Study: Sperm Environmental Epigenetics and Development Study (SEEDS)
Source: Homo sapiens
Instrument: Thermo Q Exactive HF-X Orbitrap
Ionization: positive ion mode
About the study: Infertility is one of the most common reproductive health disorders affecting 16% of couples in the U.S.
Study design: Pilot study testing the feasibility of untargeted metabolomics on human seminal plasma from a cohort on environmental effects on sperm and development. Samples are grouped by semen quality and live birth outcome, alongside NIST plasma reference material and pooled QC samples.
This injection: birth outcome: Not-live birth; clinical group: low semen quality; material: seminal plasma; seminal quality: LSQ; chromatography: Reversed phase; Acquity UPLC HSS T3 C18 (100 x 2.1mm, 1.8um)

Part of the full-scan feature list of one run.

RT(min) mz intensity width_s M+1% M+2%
1.46 178.6548 1.6e6 7 - -
1.46 154.0477 1.6e6 4 - -
1.46 130.9820 9.0e5 15 - -
1.46 245.1132 6.4e5 10 - -
1.48 269.1608 7.0e6 5 - -
1.48 86.0965 3.7e6 7 - -
1.48 144.9976 2.3e6 26 - -
1.48 160.1334 1.9e6 5 - -
1.48 215.1391 1.8e6 9 - -
1.48 100.1121 7.0e5 15 - -
1.50 223.0637 2.2e7 17 10 -
1.50 102.9704 1.4e7 5 - -
1.50 119.0490 9.5e6 5 - -
1.50 147.0434 9.4e6 9 - -
1.50 132.9584 9.2e6 11 - -
1.50 120.9810 8.9e6 16 - -
1.50 163.9767 7.7e6 11 - -
1.50 297.0824 7.4e6 47 - -
1.50 84.9598 7.2e6 17 - -
1.50 118.9428 5.9e6 17 - -
1.50 116.9860 4.0e6 17 - -
1.50 299.0616 2.9e6 48 - -
1.50 414.4365 2.9e6 5 - -
1.50 177.9563 1.7e6 14 - -
1.50 199.1134 1.7e6 5 - -
1.50 298.0818 1.5e6 59 - -
1.50 164.9483 1.5e6 20 - -
1.50 130.9651 1.4e6 15 - -
1.50 152.9694 1.1e6 15 - -
1.50 111.0234 1.1e6 14 - -
1.50 149.0027 9.2e5 15 - -
1.50 123.1170 6.8e5 30 - -
1.52 110.0350 2.5e7 4 - -
1.52 128.0456 1.8e7 4 - -
1.52 356.1682 1.7e7 5 - -
1.52 77.5333 8.1e6 7 - -
1.52 239.1002 3.7e6 13 - -
1.52 412.1813 3.0e6 7 - -
1.52 178.9639 1.1e6 16 - -
1.52 138.9537 8.1e5 26 - -
1.54 180.1021 2.2e7 3 - -
1.54 225.0429 2.1e6 64 - -
1.54 81.0700 2.0e6 62 - -
1.54 281.0510 1.8e6 14 - -
1.54 299.0791 1.3e6 40 - -
1.54 122.0601 1.2e6 11 - -
1.54 104.1053 8.5e5 15 - -
1.56 109.0649 2.0e7 7 13 -
1.56 123.0413 7.3e6 3 - -
1.56 123.0420 6.9e6 6 - -
1.56 135.0680 5.9e6 8 - -
1.56 361.1392 5.2e6 6 - -
1.56 417.0740 4.3e6 4 - -
1.56 182.7004 3.8e6 4 - -
1.56 164.0706 3.5e6 7 - -
1.56 181.4651 3.4e6 4 - -
1.56 93.0700 3.0e6 6 - -
1.56 108.0808 3.0e6 7 - -
1.56 391.6228 2.8e6 3 - -
1.56 254.1023 2.7e6 4 - -
1.56 123.0529 2.3e6 9 - -
1.56 123.0354 2.2e6 4 - -
1.56 89.0386 1.5e6 6 - -
1.56 123.1295 1.5e6 4 - -
1.56 582.1761 1.4e6 4 - -
1.56 94.0652 1.1e6 8 - -
1.56 127.0503 1.1e6 12 - -
1.57 182.0651 1.8e7 4 - -
1.57 182.1274 1.1e7 6 - -
1.57 182.0902 9.9e6 7 - -
1.57 182.0372 9.8e6 6 - -
1.57 403.1710 9.5e6 7 21 -
1.57 181.0736 7.4e6 6 - -
1.57 384.1408 7.2e6 6 24 -
1.57 115.0503 6.3e6 7 - -
1.57 120.0567 4.9e6 8 - -
1.57 117.0573 4.2e6 7 - -
1.57 392.1267 4.1e6 7 - -
1.57 216.1104 3.7e6 6 - -
1.57 371.1447 3.1e6 4 - -
1.57 626.2949 2.8e6 6 - -
1.57 121.0285 2.3e6 4 - -
1.57 202.1186 1.0e6 19 - -
1.57 85.0649 8.5e5 91 - -
1.57 83.0604 7.4e5 27 - -
1.59 204.0632 2.2e7 7 13 -
1.59 136.0713 4.9e6 7 - -
1.59 136.0851 3.7e6 4 - -
1.59 225.0605 2.1e6 48 - -
1.59 134.0601 1.6e6 5 - -
1.62 138.0551 1.4e7 11 - -
1.62 366.1159 5.5e6 7 - -
1.62 181.9287 4.0e6 6 - -
1.62 266.0334 3.9e6 7 - -
1.62 224.1129 3.3e6 41 - -
1.62 282.0058 3.0e6 6 - -
1.62 218.1500 2.7e6 5 - -
1.62 182.2089 2.6e6 5 - -
1.62 187.0796 1.6e6 11 - -
1.62 206.1024 1.1e6 6 - -
